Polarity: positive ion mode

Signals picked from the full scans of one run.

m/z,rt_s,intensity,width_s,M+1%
454.371,795,4.1e1,18,-
556.429,795,3.4e1,4,-
468.381,796,5.0e1,8,-
139.987,796,9.9e1,55,-
438.377,796,3.6e1,5,-
572.431,796,3.6e1,7,53
512.392,797,3.8e1,5,-
482.395,798,3.5e1,3,-
157.998,800,5.0e1,4,-
614.472,800,4.5e1,13,-
396.345,800,4.3e1,6,-
526.425,800,4.2e1,6,-
113.963,800,3.3e1,33,-
424.365,802,5.5e1,10,-
165.985,802,3.3e1,37,-
512.413,802,3.7e1,4,-
380.325,802,3.6e1,5,-
408.352,802,3.6e1,8,-
143.959,803,5.9e1,25,-
153.952,803,5.5e1,23,-
422.370,803,3.3e1,13,-
572.433,804,3.5e1,2,-
614.486,805,3.8e1,5,-
410.358,806,6.5e1,7,-
366.316,806,3.8e1,3,-
746.557,806,3.5e1,4,-
223.984,806,4.8e1,11,-
329.155,807,3.3e1,4,-
482.397,807,4.2e1,6,-
151.948,807,4.1e1,6,-
484.378,808,6.0e1,4,-
158.959,808,4.1e1,3,-
702.534,808,3.9e1,3,-
639.282,808,3.9e1,6,-
366.319,808,3.7e1,11,-
223.986,809,4.3e1,3,-
410.352,810,6.0e1,22,-
403.230,810,5.1e1,11,-
702.530,811,4.2e1,5,-
658.507,812,5.9e1,13,43
484.374,813,5.8e1,7,-
140.991,813,4.3e1,5,-
482.403,813,4.5e1,4,-
572.440,813,3.6e1,11,-
151.951,814,5.9e1,17,-
614.481,814,4.8e1,6,49
158.004,814,4.4e1,4,-
186.977,815,6.6e1,7,-
154.968,815,3.8e1,11,-
498.404,815,3.4e1,6,-
556.429,815,3.2e1,7,-
526.420,816,5.4e1,14,-
468.379,816,4.5e1,7,-
410.359,816,5.0e1,3,-
791.576,816,3.2e1,4,-
570.452,817,5.6e1,20,-
141.984,817,4.6e1,4,-
746.562,817,5.6e1,6,46
436.387,817,3.3e1,5,-
158.000,818,4.4e1,9,-
396.334,818,3.7e1,3,-
424.374,818,5.6e1,9,-
440.355,819,6.4e1,6,-
410.359,819,6.1e1,3,-
403.227,820,7.2e1,11,-
112.516,820,4.6e1,25,-
482.393,820,4.5e1,4,-
329.157,820,3.4e1,12,-
639.276,821,4.5e1,4,-
186.981,821,4.3e1,4,-
556.437,821,3.5e1,2,-
141.978,821,6.9e1,5,-
746.552,821,6.6e1,5,-
512.400,821,3.9e1,10,-
149.952,822,9.5e1,196,-
614.474,822,6.7e1,6,-
482.401,823,6.5e1,5,-
115.964,823,4.6e1,53,-
158.963,823,3.9e1,9,-
659.506,824,3.9e1,7,-
791.591,824,3.6e1,14,-
572.437,824,4.7e1,13,-
468.375,824,4.4e1,5,-
100.010,824,3.3e1,25,-
556.431,825,4.1e1,6,-
436.390,825,3.7e1,4,-
570.445,825,6.1e1,8,-
512.409,826,4.7e1,8,-
157.998,826,3.3e1,4,-
468.387,827,4.8e1,6,-
878.639,827,3.2e1,5,-
186.979,828,5.5e1,4,-
153.951,828,5.2e1,41,-
112.519,828,4.0e1,4,-
396.337,829,4.7e1,21,-
243.883,829,3.5e1,12,-
496.419,829,3.3e1,4,-
556.444,829,3.3e1,5,-
410.350,830,5.4e1,5,-
790.574,830,6.0e1,4,-
223.990,831,4.8e1,7,-
143.959,831,6.9e1,28,-
556.435,831,3.7e1,7,-
878.643,831,3.5e1,3,-
571.450,832,3.5e1,6,-
366.323,833,3.6e1,5,-
243.885,833,3.6e1,3,-
439.398,833,3.2e1,6,-
484.380,833,7.6e1,16,-
450.399,833,4.0e1,7,-
616.469,833,3.8e1,6,-
790.578,834,8.2e1,20,-
158.960,834,4.0e1,15,-
154.970,834,3.6e1,8,-
526.424,835,9.1e1,13,-
410.356,835,6.8e1,23,-
834.607,835,5.2e1,35,-
659.501,835,4.8e1,15,-
158.964,835,3.5e1,8,-
542.421,835,3.4e1,7,-
571.456,835,3.3e1,4,-
424.373,836,6.4e1,11,-
440.349,836,5.6e1,4,-
791.584,836,3.6e1,17,-
716.545,836,3.6e1,5,-
421.336,836,3.4e1,4,-
528.406,837,6.5e1,40,-
450.405,837,4.3e1,6,-
335.273,837,4.2e1,23,-
452.395,837,6.4e1,5,-
149.022,837,3.7e1,21,-
747.565,838,5.3e1,15,-
512.409,838,4.7e1,12,-
498.391,838,4.3e1,8,-
243.886,838,4.1e1,5,-
615.483,839,5.6e1,15,-
380.328,839,3.4e1,7,-
659.513,840,4.9e1,4,-
571.445,840,4.5e1,7,-
149.019,840,3.8e1,4,-
703.541,840,5.1e1,3,61
408.357,840,4.3e1,19,-
487.369,841,3.5e1,3,-
280.259,841,3.4e1,2,-
443.326,841,4.2e1,7,-
702.530,843,1.2e2,31,-
454.370,843,5.2e1,10,-
436.385,843,4.5e1,20,-
394.342,843,4.4e1,14,-
498.398,843,4.3e1,13,-
556.436,843,3.6e1,4,-
424.369,843,6.5e1,7,-
440.354,843,5.6e1,10,-
426.404,843,3.4e1,5,-
658.505,844,1.3e2,28,42
482.395,844,8.0e1,6,-
396.333,844,4.2e1,7,-
476.410,844,3.9e1,11,-
421.350,844,3.7e1,6,-
182.957,844,7.8e1,5,-
703.534,844,5.5e1,17,-
366.315,844,4.0e1,6,-
496.418,845,4.6e1,7,-
672.515,845,4.5e1,9,-
572.441,845,5.3e1,10,-
600.473,845,3.4e1,3,-
377.317,846,3.8e1,11,-
462.400,847,4.2e1,14,-
465.395,847,4.1e1,5,-
443.331,847,4.0e1,4,-
422.369,847,4.0e1,11,-
628.492,847,3.6e1,10,-
438.384,847,9.6e1,42,-
426.396,847,3.4e1,8,-
614.478,848,1.3e2,58,39
223.985,848,5.8e1,30,-
335.269,848,3.7e1,7,-
452.404,848,8.5e1,11,-
439.395,848,3.6e1,5,-
408.359,849,6.4e1,27,-
528.412,849,6.3e1,4,-
466.413,849,4.3e1,4,-
464.412,849,4.3e1,14,-
421.341,849,3.3e1,7,-
143.959,850,7.4e1,24,-
465.387,850,4.8e1,5,-
144.976,850,3.3e1,3,-
570.452,851,1.3e2,50,-
527.422,851,5.0e1,5,-
658.505,851,1.2e2,25,-
790.589,851,6.1e1,3,-
572.428,851,4.2e1,3,-
284.908,852,3.7e1,14,-
482.400,852,8.6e1,7,-
678.243,852,3.6e1,10,-
401.281,852,3.3e1,18,-
356.381,853,5.2e1,9,-
662.225,853,4.0e1,9,-
145.955,853,3.7e1,20,-
528.406,853,6.7e1,9,-
571.455,853,5.7e1,25,-
512.402,854,4.7e1,4,-
439.386,854,4.1e1,5,-
149.023,854,3.4e1,17,-
182.960,854,8.4e1,68,-
141.982,854,6.8e1,33,-
223.988,854,5.5e1,5,-
466.426,854,5.1e1,7,-
584.457,854,4.3e1,3,-
142.989,854,4.1e1,32,-
452.397,855,8.3e1,7,-
476.421,855,4.9e1,10,-
615.473,855,4.1e1,3,-
377.321,855,3.6e1,13,-
702.531,855,8.7e1,24,-
616.470,855,3.9e1,10,-
158.961,855,3.8e1,4,-
702.525,856,1.1e2,4,-
186.979,856,7.2e1,42,-
424.369,856,6.4e1,8,-
678.257,856,4.3e1,6,-
153.948,856,3.9e1,4,-
477.408,856,3.2e1,15,-
440.355,856,6.1e1,7,-
450.405,856,5.1e1,6,-
421.348,856,4.5e1,9,-
526.425,857,1.2e2,35,-
452.405,857,9.7e1,9,-
484.381,857,8.2e1,10,-
335.277,857,4.4e1,9,-
556.431,857,4.2e1,5,-
661.221,858,9.9e1,15,-
512.409,858,4.5e1,4,-
436.393,858,3.6e1,3,-
223.982,858,6.1e1,6,-
466.414,858,5.9e1,6,-
366.315,858,4.1e1,10,-
396.337,858,3.9e1,6,-
660.497,858,3.4e1,7,-
482.400,859,9.4e1,13,-
584.467,859,3.8e1,4,-
465.396,859,6.2e1,13,-
496.423,859,5.5e1,7,-
659.500,859,4.7e1,6,-
399.305,859,3.4e1,9,-
115.963,860,4.8e1,25,-
600.467,860,4.3e1,13,-
464.416,861,4.8e1,14,-
165.987,861,3.7e1,29,-
463.395,862,4.0e1,12,-
556.437,862,3.7e1,7,-
144.978,862,3.5e1,14,-
422.364,862,3.5e1,5,-
440.361,863,6.8e1,3,-
540.445,863,5.3e1,8,-
335.269,863,4.3e1,7,-
153.950,864,4.9e1,18,-
530.457,864,4.2e1,6,-
584.458,864,3.7e1,3,-
223.986,864,6.5e1,38,-
615.483,864,5.3e1,11,-
487.363,864,4.3e1,4,-
616.463,865,4.0e1,3,-
452.399,865,9.1e1,4,-
454.366,866,6.4e1,6,-
379.300,866,4.1e1,26,-
478.430,867,5.8e1,15,-
475.398,867,4.4e1,10,-
659.510,867,3.8e1,8,-
426.397,867,3.5e1,10,-
145.952,867,3.4e1,7,-
182.959,867,9.1e1,7,-
141.983,868,7.2e1,10,-
464.420,868,5.6e1,6,-
453.401,868,4.5e1,10,-
423.346,868,3.9e1,6,-
452.408,868,8.5e1,6,-
466.419,868,6.3e1,8,-
422.368,868,3.5e1,4,-
506.460,868,3.2e1,5,-
479.426,868,3.2e1,3,-
529.447,869,8.5e1,7,56
512.406,869,4.9e1,6,-
443.333,869,5.2e1,8,-
527.424,869,5.1e1,15,-
186.976,870,7.0e1,8,-
512.414,870,5.5e1,12,-
439.394,870,4.1e1,8,-
434.377,870,3.3e1,6,-
394.340,870,3.7e1,25,-
485.378,870,3.4e1,7,-
590.545,870,3.4e1,6,-
141.981,871,7.6e1,13,-
380.324,871,3.7e1,10,-
703.531,871,3.4e1,9,-
482.407,871,9.8e1,12,-
419.330,871,4.3e1,13,-
479.421,871,4.0e1,3,-
149.023,871,3.8e1,12,-
451.391,872,3.9e1,13,-
506.451,872,3.5e1,3,-
578.565,872,3.5e1,8,-
427.371,873,5.3e1,8,-
366.316,873,5.2e1,6,-
452.400,874,9.8e1,5,-
478.428,874,6.3e1,7,-
465.406,874,5.4e1,5,-
408.366,874,4.9e1,4,-
492.451,874,4.1e1,4,-
436.381,874,3.6e1,7,-
423.348,875,5.2e1,3,-
422.366,875,4.1e1,13,-
401.289,875,3.7e1,8,-
578.547,875,3.5e1,12,-
335.273,875,5.0e1,8,-
467.424,875,4.6e1,13,-
571.461,875,4.3e1,10,-
494.460,875,4.1e1,6,-
422.360,875,3.8e1,4,-
564.530,875,3.7e1,3,-
479.435,875,3.6e1,5,-
473.372,875,3.4e1,4,-
115.964,876,4.6e1,22,-
401.280,876,4.5e1,4,-
439.384,876,4.2e1,3,-
452.407,876,1.0e2,6,-
628.488,876,4.8e1,6,-
493.440,876,4.0e1,4,-
443.323,876,3.7e1,7,-
556.445,877,6.3e1,10,37
615.479,877,4.4e1,12,-
502.421,877,3.5e1,5,-
570.455,878,1.0e2,8,-
466.427,878,7.4e1,9,-
496.428,878,6.1e1,4,-
628.502,878,4.0e1,8,-
506.463,878,4.0e1,5,-
463.389,878,3.5e1,9,-
366.313,878,4.8e1,6,-
335.268,878,4.8e1,4,-
451.387,878,4.2e1,5,-
504.441,879,4.7e1,4,-
566.546,879,4.6e1,9,-
487.362,879,4.3e1,4,-
584.454,879,3.6e1,5,-
454.365,879,5.6e1,4,-
366.320,879,5.2e1,7,-
440.416,879,4.7e1,9,-
616.471,879,3.9e1,5,-
528.410,880,9.2e1,22,-
548.500,880,4.0e1,4,-
674.468,880,4.0e1,6,-
485.378,880,3.4e1,2,-
465.404,880,5.5e1,4,-
576.537,880,3.6e1,13,-
186.975,881,6.9e1,10,-
464.412,881,6.6e1,6,-
556.455,881,6.0e1,5,-
504.449,881,4.8e1,3,-
450.392,881,5.7e1,4,-
512.413,881,5.0e1,6,-
580.558,881,4.5e1,5,-
335.274,881,4.3e1,4,-
491.429,881,3.9e1,6,-
489.398,881,3.9e1,6,-
659.515,881,3.8e1,10,-
401.285,881,3.7e1,3,-
481.440,881,3.6e1,8,-
542.427,882,5.6e1,5,-
284.911,882,4.8e1,5,-
493.450,882,3.7e1,6,-
377.318,882,3.3e1,5,-
478.429,882,8.3e1,6,-
702.524,882,6.4e1,14,-
144.983,882,3.4e1,4,-
554.563,882,3.2e1,4,-
440.423,883,5.3e1,8,-
493.435,883,4.8e1,7,-
524.509,883,4.3e1,5,-
477.406,883,4.3e1,18,-
153.948,883,3.7e1,7,-
522.495,883,3.2e1,6,-
552.531,883,4.3e1,4,-
520.468,883,3.8e1,2,-
566.565,883,3.3e1,5,-
528.418,884,9.6e1,4,-
466.425,884,8.6e1,11,-
637.299,884,7.4e1,11,-
380.328,884,4.0e1,10,-
141.979,884,8.0e1,4,-
454.430,884,5.8e1,9,-
512.406,884,5.4e1,8,-
540.434,884,4.9e1,3,-
174.956,884,4.7e1,17,-
462.398,884,4.2e1,14,-
440.354,885,8.8e1,4,-
479.421,885,5.3e1,3,-
582.592,885,3.6e1,5,-
488.406,885,3.4e1,4,-
450.395,885,4.5e1,4,-
